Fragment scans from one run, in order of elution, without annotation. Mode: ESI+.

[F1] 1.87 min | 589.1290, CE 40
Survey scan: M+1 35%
strong (>30%): 98.9758 110.9757 170.9969 201.0076 214.9222 214.9489 261.0290 277.0008 423.0804
medium (5-30%): 132.9583 182.9963 189.0079 219.0182 234.9912 300.9425 300.9782 321.0494 543.1234

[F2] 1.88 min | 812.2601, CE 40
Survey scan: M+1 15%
strong (>30%): 218.2982
medium (5-30%): 62.3621 66.3142 108.7019 131.4817 143.5847 284.0916 300.9630 651.8297

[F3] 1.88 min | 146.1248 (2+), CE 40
strong (>30%): 217.9978
medium (5-30%): 54.4120 57.8305 69.5311 99.7390

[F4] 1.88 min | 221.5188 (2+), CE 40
strong (>30%): 58.0659 104.1074
medium (5-30%): 90.9482 135.9451 148.0755 160.0759 161.9608 204.0872 207.9663 213.2990 300.9730
weak (<5%): 72.9379 74.0604 111.0803 149.9607 176.0710 189.9550 213.3249

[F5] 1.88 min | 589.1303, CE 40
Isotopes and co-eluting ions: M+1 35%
strong (>30%): 98.9759 170.9966 201.0081 219.0178 277.0010 279.0382 321.0497 423.0808
medium (5-30%): 110.9755 182.9973 189.0072 198.9691 261.0287 300.9456 300.9851 307.0130 337.0217 543.1248

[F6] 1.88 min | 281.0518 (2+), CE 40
strong (>30%): 69.0341 85.0289 97.0289 127.0390 145.0497 208.8838 216.4154 226.8937 236.8777 236.9909 238.9854 263.1320 279.0012
medium (5-30%): 188.9691 191.0397 200.0451 218.9793 254.8880

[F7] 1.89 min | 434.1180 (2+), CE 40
strong (>30%): 182.0337 191.0391 217.9951 272.0656 353.0914 434.1157
medium (5-30%): 69.0342 85.0289 97.0291 127.0387 170.9975 182.9973 200.0451 201.0090 245.0511 263.0605 264.0768 353.5928

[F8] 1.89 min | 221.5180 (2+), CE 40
strong (>30%): 58.0659 104.1073
medium (5-30%): 55.9352 148.0760 160.0751 161.9613 204.0867 215.3813
weak (<5%): 72.9375 74.0606 90.9484 105.9351 215.4077

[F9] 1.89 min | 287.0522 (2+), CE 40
strong (>30%): 69.0342 81.0340 85.0288 97.0289 98.9756 110.0713 119.0177 127.0393 174.0185 197.0209 206.0266 216.2665 221.5395 221.5612 227.9719 287.0508
medium (5-30%): 143.0012 145.0493

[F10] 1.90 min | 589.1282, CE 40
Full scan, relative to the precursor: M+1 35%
strong (>30%): 98.9757 110.9758 170.9969 201.0080 219.0192 261.0292 277.0010 279.0393 321.0502 423.0811
medium (5-30%): 132.9581 158.9967 174.9693 198.9697 200.9875 300.9670 381.0705 543.1186

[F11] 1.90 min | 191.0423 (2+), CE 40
strong (>30%): 98.9758 114.9842 130.9790 144.9585 145.9665 148.0755 176.9844 177.9562
medium (5-30%): 70.9585 85.0289 90.9482 105.9350 146.0229 148.9895 149.9609 158.9740 162.9689 163.9769

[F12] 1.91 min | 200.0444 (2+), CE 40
strong (>30%): 98.9759 122.0965 140.0467 141.0502 156.0739 164.1071 170.9963 182.1178 214.8333
medium (5-30%): 85.0290 96.0531 97.0289 110.9757 124.0477 136.1122 146.0232 183.9122 189.0073

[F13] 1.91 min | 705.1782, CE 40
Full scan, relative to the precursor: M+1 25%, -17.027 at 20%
strong (>30%): 300.9648 381.0775 705.1816
medium (5-30%): 120.0254 363.0647 392.8014 439.5144 584.2869

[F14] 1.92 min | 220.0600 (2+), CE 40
strong (>30%): 55.9352 72.0814 72.9376 84.0450 90.9483 110.0964 135.9453 156.1021 174.0067 174.1129 177.9567 184.0969 191.9719 192.0164 213.3180 300.9679
medium (5-30%): 170.9962 213.2921

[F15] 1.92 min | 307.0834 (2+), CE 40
strong (>30%): 76.0220 84.0449 162.0218 179.0482
medium (5-30%): 58.9957 116.0166 130.0499 142.0322 144.0114 170.0270 233.0591 245.0592

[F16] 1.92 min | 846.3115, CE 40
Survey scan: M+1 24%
strong (>30%): 257.9576 300.9622 562.3994
medium (5-30%): 66.0985 98.9276 286.8226 472.8214

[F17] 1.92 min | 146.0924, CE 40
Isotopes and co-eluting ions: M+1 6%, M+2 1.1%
strong (>30%): 51.7736 53.5732 62.3652 83.8079

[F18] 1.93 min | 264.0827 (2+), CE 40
strong (>30%): 118.0865 119.0900 122.0715
medium (5-30%): 57.0343 73.0290 85.0289 97.0291 127.0390 144.0477 146.0926 147.0964 155.0186 174.0454 183.0506 185.0302 191.9719 216.1436 245.0506

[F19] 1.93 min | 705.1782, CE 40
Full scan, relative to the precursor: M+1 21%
strong (>30%): 300.9648 705.1870
medium (5-30%): 87.0499 134.9544 661.7609

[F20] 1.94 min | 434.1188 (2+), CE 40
strong (>30%): 182.0333 191.0386 272.0651 353.0916 434.1156
medium (5-30%): 69.0342 85.0290 97.0288 127.0393 182.9972 200.0447 201.0075 217.9979 261.0296 263.0594 264.0766 272.5675 353.5917

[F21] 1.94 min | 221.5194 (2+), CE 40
strong (>30%): 58.0659 104.1074
medium (5-30%): 90.9482 148.0759 160.0755 161.9611 175.9771 179.9718 215.2190
weak (<5%): 55.9351 74.0608 105.9347 163.9773

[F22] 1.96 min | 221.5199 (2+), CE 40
strong (>30%): 58.0659 104.1074
medium (5-30%): 74.0607 148.0756 160.0758 161.9611 175.9769 179.9720 215.3073
weak (<5%): 72.9376 90.9485 111.0804 207.9680

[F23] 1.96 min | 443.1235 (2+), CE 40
strong (>30%): 191.0387 272.0650 362.0962
medium (5-30%): 73.0289 85.0289 127.0393 158.9959 170.9962 182.0335 200.0444 201.0072 219.0179 261.0291 272.5668 277.0007 281.0712 307.0108 443.1245

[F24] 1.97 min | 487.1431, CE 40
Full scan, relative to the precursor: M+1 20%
strong (>30%): 487.1385
medium (5-30%): 217.2177 217.2448 300.9456
weak (<5%): 65.9902 92.0335 145.0494 185.0454 193.0580 300.9831 347.0960

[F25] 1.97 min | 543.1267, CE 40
strong (>30%): 543.1320
medium (5-30%): 381.0804
weak (<5%): 136.0615 210.9942 261.0292 321.0498 363.0663 382.0204 423.0818

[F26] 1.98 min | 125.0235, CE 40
strong (>30%): 53.2854 60.3369 62.3705 81.6829 97.0292

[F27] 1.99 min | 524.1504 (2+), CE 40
strong (>30%): 182.0337 191.0392 218.1314 272.0656 353.0922 362.0985 443.1232 443.6236
medium (5-30%): 85.0289 127.0391 136.0621 136.0759 158.9973 170.9968 182.0820 200.0452 261.0286 524.1533

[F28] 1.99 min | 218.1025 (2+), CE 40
strong (>30%): 158.9744 172.0968 177.9566 183.9124 218.1025
medium (5-30%): 55.9350 72.0813 114.9481 114.9838 126.0916 130.9786 140.9633 154.0863 172.9904 176.9847 199.9436 201.9228 216.5514

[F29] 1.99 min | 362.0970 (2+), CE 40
strong (>30%): 85.0289 191.0389 281.0707
medium (5-30%): 69.0341 97.0287 127.0392 145.0499 182.0339 200.0451 220.6278 258.9830 261.0286 272.0655 281.5723 286.9789 343.9997 362.0961 380.0221

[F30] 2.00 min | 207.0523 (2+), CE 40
strong (>30%): 85.0287 90.9480 97.0289 98.9758 110.9756 119.0493 146.0602 147.0437 161.0270 161.9620 164.0705 170.9962 175.0390 175.9761 189.1035 191.0392 192.9750 217.6955

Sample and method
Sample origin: Triticum aestivum
Mass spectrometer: Thermo Q Exactive HF-X Orbitrap
Method: positive polarity, C18
Material: grain
Extract: 80% methanol
Strain: Zhoumai 22
Sample: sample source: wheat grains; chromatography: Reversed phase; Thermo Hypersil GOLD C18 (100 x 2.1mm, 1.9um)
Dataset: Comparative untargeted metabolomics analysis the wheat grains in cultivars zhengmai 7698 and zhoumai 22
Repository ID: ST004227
